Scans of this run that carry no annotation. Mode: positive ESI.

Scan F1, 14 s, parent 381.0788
strong (>30%): 381.079
weak (<5%): 126.055 138.057 206.101

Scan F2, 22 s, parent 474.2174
strong (>30%): 86.098 132.102
medium (5-30%): 133.104 145.049 163.060

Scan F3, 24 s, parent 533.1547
strong (>30%): 191.039 272.064 353.093 362.096
medium (5-30%): 182.033 200.044 261.030 263.058 279.039 281.069 321.048 344.086 363.099
weak (<5%): 161.028 323.080 363.059 381.075

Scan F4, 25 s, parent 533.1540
strong (>30%): 191.039 263.060 272.064 353.090 362.096
medium (5-30%): 161.028 182.033 200.043 261.028 279.038 281.071 321.049 344.088 363.059 363.099 381.069
weak (<5%): 152.021 201.007 219.016 242.055 251.060 323.078 332.089

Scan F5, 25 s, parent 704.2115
strong (>30%): 362.096 365.105
medium (5-30%): 145.049 163.061 325.113 353.091 366.109

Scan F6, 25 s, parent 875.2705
strong (>30%): 362.096
medium (5-30%): 363.099 533.153 533.655
weak (<5%): 353.091

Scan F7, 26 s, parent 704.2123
strong (>30%): 362.096 365.105
medium (5-30%): 145.050 163.061 325.112 353.090 366.109
weak (<5%): 363.097

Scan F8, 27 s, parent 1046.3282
strong (>30%): 362.096 533.155
medium (5-30%): 363.099 365.103 533.659 534.157
weak (<5%): 163.061 325.111 343.124

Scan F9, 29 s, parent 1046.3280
strong (>30%): 362.095 533.153
medium (5-30%): 325.115 343.124 363.098 365.103 533.654 534.155
weak (<5%): 163.061

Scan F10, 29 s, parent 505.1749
strong (>30%): 120.081 166.086
medium (5-30%): 145.051 149.060 163.058
weak (<5%): 103.057 127.038

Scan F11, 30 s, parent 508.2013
strong (>30%): 120.081 166.086
medium (5-30%): 121.084 145.049 149.059 167.091 365.105
weak (<5%): 85.030 103.055 131.046

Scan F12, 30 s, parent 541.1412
strong (>30%): 276.999 397.045
medium (5-30%): 97.031 120.084 127.039 144.062 186.967 190.021 198.966 216.977 234.988 258.989 271.048 278.003 289.004 295.012 300.998 319.011 337.024 352.066 361.074 365.104 371.083 379.034 398.049 415.061 439.059 456.054

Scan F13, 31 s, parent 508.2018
strong (>30%): 120.081 166.086
medium (5-30%): 121.084 365.104
weak (<5%): 149.060 167.085

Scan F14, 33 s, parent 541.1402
strong (>30%): 277.001 379.028 397.043
medium (5-30%): 97.031 145.050 182.039 190.167 216.982 219.089 228.978 234.982 236.992 261.034 271.042 275.993 281.069 288.998 295.015 313.050 320.030 321.048 337.022 370.086 378.041 380.037 395.043 398.055 457.075

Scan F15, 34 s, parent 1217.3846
strong (>30%): 362.096 533.155 533.655
medium (5-30%): 343.126 363.100 365.106 534.155 534.661 535.152 704.210
weak (<5%): 325.111 360.147 364.094 366.131 533.227 704.706 876.296

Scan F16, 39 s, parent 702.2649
strong (>30%): 163.060 362.097
medium (5-30%): 145.049 263.059 272.064 325.112 343.123 353.091 363.097 365.106
weak (<5%): 127.040 281.069

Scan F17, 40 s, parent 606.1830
strong (>30%): 362.096
medium (5-30%): 147.064 191.039 221.126 237.022 242.064 255.067 261.029 264.069 272.065 279.036 281.076 290.010 293.069 321.057 323.070 353.089 354.098 363.110 365.100 435.129 472.651
weak (<5%): 186.076 265.081 279.998 344.084 438.091 569.169

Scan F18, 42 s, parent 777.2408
strong (>30%): 277.001 362.097 435.127
medium (5-30%): 264.070 273.077 286.051 295.009 332.087 337.027 339.034 344.094 353.092 363.097 365.101 397.045 432.021 433.020 434.023 435.012 435.048 436.125 454.092 739.152
weak (<5%): 255.062 270.969 272.962 281.073 291.035

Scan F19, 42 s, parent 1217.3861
strong (>30%): 362.097 365.108 533.154 533.654
medium (5-30%): 325.109 343.119 363.102 534.150 704.217 704.718
weak (<5%): 364.095 366.109 492.121 534.663 539.037 554.110 618.238 709.198 876.296

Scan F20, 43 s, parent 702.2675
strong (>30%): 163.060 362.097
medium (5-30%): 145.051 272.065 325.113 353.090 365.104
weak (<5%): 127.041 164.061 281.071 344.086 363.099

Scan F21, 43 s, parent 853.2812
strong (>30%): 511.162
medium (5-30%): 186.081 204.083 366.136 512.169
weak (<5%): 168.068 337.091 362.089 365.109 391.046

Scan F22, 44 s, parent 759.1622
strong (>30%): 279.035 321.050 435.058 483.099 603.143
medium (5-30%): 261.025 297.053 307.031 319.013 321.108 362.094 366.100 373.001 386.009 391.049 393.062 417.045 419.055 420.047 429.038 436.053 437.057 484.106 491.104 604.139
weak (<5%): 204.088 367.086 370.037

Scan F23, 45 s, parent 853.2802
strong (>30%): 511.163
medium (5-30%): 204.085 365.111 512.164
weak (<5%): 163.060 362.090 366.136 454.106 513.161

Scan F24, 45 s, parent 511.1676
strong (>30%): 511.166
medium (5-30%): 120.082 168.063 171.003 185.011 204.085 211.975 226.032 253.027 261.029 272.061 279.035 365.105 366.108 401.989 417.047
weak (<5%): 101.057 138.055 232.035 262.031 263.055 281.053 291.037 306.987 321.046 347.090 368.305 382.971

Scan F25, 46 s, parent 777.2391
strong (>30%): 362.099 435.124
medium (5-30%): 224.029 251.954 252.964 262.035 264.065 272.065 272.959 276.006 277.004 282.077 283.067 295.012 306.015 337.021 353.083 365.104 397.044 415.019 415.052 419.211 431.056 433.023 435.015 436.014 522.057 679.143

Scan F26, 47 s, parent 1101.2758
strong (>30%): 435.055 603.144 759.167
medium (5-30%): 365.109 417.047 418.042 436.082 437.054 483.106 484.109 529.058 543.129 544.130 604.165 625.102 723.193 760.162 761.170 804.164
weak (<5%): 321.108 340.024 374.080 394.083 509.031 528.121 605.142 704.191 800.704

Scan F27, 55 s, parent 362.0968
strong (>30%): 85.030 116.985 145.049 170.997 177.012 182.036 191.038 194.997 200.044 201.007 237.030 261.027 279.038 321.054 347.096
medium (5-30%): 91.041 107.102 109.030 143.004 163.070 170.035 173.031 179.023 185.044 189.008 195.021 219.020 353.087

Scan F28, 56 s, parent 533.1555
strong (>30%): 191.039 272.067 353.091 362.096
medium (5-30%): 143.016 148.968 152.023 182.033 200.044 219.016 237.029 251.057 254.050 263.059 274.064 279.049 281.070 291.040 293.067 321.051 332.079 344.089 363.058 365.105 381.068
weak (<5%): 137.019 252.990 444.058

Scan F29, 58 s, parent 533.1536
strong (>30%): 191.038 362.097
medium (5-30%): 179.026 182.035 200.045 255.035 261.026 263.060 272.065 279.036 281.069 321.048 344.081 353.095 363.099 365.119 381.073 389.009 444.058
weak (<5%): 147.030 192.047 213.023 213.043 254.056 293.074 350.973 441.100 497.041

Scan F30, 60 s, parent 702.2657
strong (>30%): 163.059 362.097
medium (5-30%): 145.049 191.038 227.948 272.064 273.068 279.056 321.051 325.118 329.053 353.103 365.104 404.949 411.017 505.051 510.005 644.005
weak (<5%): 181.071 276.989 323.055 331.014 343.127 361.994 363.106 391.065 424.989 644.975

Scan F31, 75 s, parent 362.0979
strong (>30%): 97.037 105.034 109.035 140.072 145.051 148.979 158.977 179.032 182.039 185.044 185.995 191.037 195.016 203.057 219.011 229.114 232.920 247.087 264.947 273.066 279.036 281.074 283.148 310.991 347.090

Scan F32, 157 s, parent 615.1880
strong (>30%): 337.103
medium (5-30%): 280.097 301.074 338.112 367.998
weak (<5%): 323.053 371.083 406.062 457.542 462.529 525.028

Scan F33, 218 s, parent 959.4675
strong (>30%): 286.177
medium (5-30%): 183.149 211.144 287.179 858.397 858.913
weak (<5%): 189.122 212.147 288.178 385.245 787.862 830.373 858.667

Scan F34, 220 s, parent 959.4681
strong (>30%): 286.176
medium (5-30%): 183.148 184.152 211.145 287.181 787.878 804.880 858.643
weak (<5%): 86.098 180.087 197.131 267.198 373.201 385.247 498.344 558.262 740.824 782.371 788.110 795.546 815.878 825.878 826.695 859.175 859.410 903.736 954.763 956.743

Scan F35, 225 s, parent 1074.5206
strong (>30%): 286.176
medium (5-30%): 183.148 211.143 287.175 385.243 868.726 940.103 978.801 979.116 979.461
weak (<5%): 86.098 169.134 244.099 315.140 386.245 607.237 686.406 812.341 846.041 896.730 902.071 936.452 940.738 941.092 946.126

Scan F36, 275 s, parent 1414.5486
strong (>30%): 183.150 185.165 211.144 213.160 310.213 354.177 395.304 423.294 453.245 552.315 1414.551
medium (5-30%): 226.119 311.219 324.230 415.253 424.304 862.474 863.487 974.602 1143.653 1144.663 1308.739 1361.004 1361.269 1361.531 1361.778 1362.269 1372.755

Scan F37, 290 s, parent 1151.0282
strong (>30%): 183.148 198.124 226.117 268.172 318.143 340.161 410.240 584.305
medium (5-30%): 136.076 169.135 197.127 211.145 217.134 245.132 344.200 367.236 436.254 437.225 452.221 453.247 465.220 473.240 566.327 578.289 584.810 682.861 889.537 1143.607

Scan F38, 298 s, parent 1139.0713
strong (>30%): 226.117 341.180
medium (5-30%): 110.073 138.056 181.099 183.151 204.090 211.149 227.120 244.125 268.173 323.169 339.200 342.189 356.205 366.135 436.253 437.251 470.247 598.291 620.836 624.370 806.421 807.452 906.492 946.532 1059.631 1060.616

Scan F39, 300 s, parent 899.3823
strong (>30%): 183.150 211.143 226.119
medium (5-30%): 110.070 115.087 129.102 184.157 185.092 197.127 198.121 212.142 217.136 244.166 245.132 260.105 323.170 327.161 339.198 354.178 436.253 469.279 507.229 511.289 533.305 598.305 624.372 640.364 687.380

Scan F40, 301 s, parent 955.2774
strong (>30%): 183.149 211.146 226.119
medium (5-30%): 110.071 136.074 197.128 198.122 215.140 226.151 243.142 252.111 318.145 323.172 324.230 327.165 354.177 396.225 397.219 422.230 436.255 440.244 453.242 507.221 598.304 624.367 697.373 729.406 946.538

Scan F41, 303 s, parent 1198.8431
strong (>30%): 183.151 211.143 226.117 323.171 327.168 436.252 511.288 598.311 624.361
medium (5-30%): 101.069 129.105 159.094 212.145 227.119 260.103 342.184 388.168 452.289 460.216 470.244 493.270 625.368 687.383 687.881 697.369 744.416 1059.623 1143.639

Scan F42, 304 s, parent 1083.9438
strong (>30%): 183.150 198.123 211.143 226.118 624.372
medium (5-30%): 101.074 110.072 129.104 136.076 169.100 184.154 197.127 226.154 227.125 245.129 252.114 323.169 325.189 327.160 354.182 397.224 408.256 436.252 453.256 470.241 533.312 697.366 1059.626

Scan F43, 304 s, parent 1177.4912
strong (>30%): 211.144 226.118 341.181 436.253
medium (5-30%): 110.070 136.075 159.094 183.148 198.123 212.141 227.120 245.127 309.154 323.172 327.162 342.183 388.164 437.259 453.234 470.244 511.284 533.311 598.301 624.369 806.422 887.490 1059.627 1060.629

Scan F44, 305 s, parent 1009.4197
strong (>30%): 183.148 211.144 226.118 341.182
medium (5-30%): 101.074 129.104 197.128 198.126 217.133 227.123 260.109 323.169 325.191 327.166 339.198 354.175 408.262 436.259 453.244 487.275 511.281 533.307 598.301 624.365 640.380 697.365 753.446 905.486

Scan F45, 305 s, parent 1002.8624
strong (>30%): 183.149 198.122 211.145 226.119 323.170
medium (5-30%): 110.072 115.087 169.133 197.127 217.135 245.126 252.108 309.150 327.163 339.202 340.161 354.177 436.252 448.230 452.288 507.228 511.288 555.314 604.333 624.366 697.370 862.480 889.495

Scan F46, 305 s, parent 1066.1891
strong (>30%): 183.149 211.143 226.119 323.171 436.256 640.380
medium (5-30%): 129.102 169.133 198.122 226.151 280.166 339.202 354.179 388.162 396.225 452.283 453.246 470.243 507.225 511.287 598.303 624.371 640.880 697.375 753.446 862.473 893.491 1059.624

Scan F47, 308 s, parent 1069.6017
strong (>30%): 183.149 211.144 226.119 323.172
medium (5-30%): 110.072 129.102 198.123 226.154 327.166 339.202 354.175 436.255 444.239 453.248 470.252 484.788 507.221 511.284 598.296 624.374 640.380 640.878 641.373 697.370 753.445 862.483 946.532 1059.607

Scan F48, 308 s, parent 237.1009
strong (>30%): 237.100
medium (5-30%): 183.068 201.083 219.093
weak (<5%): 91.055 119.087 120.090 128.984 148.068 151.077 167.020 178.122 184.073 185.042 201.212 219.054 220.099 233.072

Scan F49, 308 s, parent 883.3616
strong (>30%): 115.086 183.148 226.117
medium (5-30%): 129.102 136.073 169.098 169.133 181.100 197.128 198.123 211.143 217.134 227.118 233.132 245.128 323.171 340.162 341.183 354.180 388.157 410.241 436.249 452.276 507.226 598.316 697.368 776.462 873.586

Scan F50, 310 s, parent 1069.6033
strong (>30%): 183.150 211.144 226.119 436.255
medium (5-30%): 115.088 217.133 257.123 280.164 323.171 327.169 339.201 354.177 388.165 408.259 426.237 448.230 453.243 470.242 507.224 511.286 598.304 624.369 631.373 640.378 697.369 729.400 753.448 1059.618

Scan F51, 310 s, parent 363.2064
strong (>30%): 219.093 237.100
medium (5-30%): 161.016 181.086 183.068 201.081 217.103 220.094 238.107 255.112
weak (<5%): 130.997 148.893 153.017 172.010 175.037 177.007 183.962 212.014 216.005 226.895 241.067 246.105 279.125 287.943 297.024 317.051 320.175 341.968

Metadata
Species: Homo sapiens
MS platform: maXis
Run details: extract: methanol-water (4:1); clinical group: healthy; material: breast milk; method: positive ESI, C18 RP-UPLC, maXis Impact, 10 uL injection
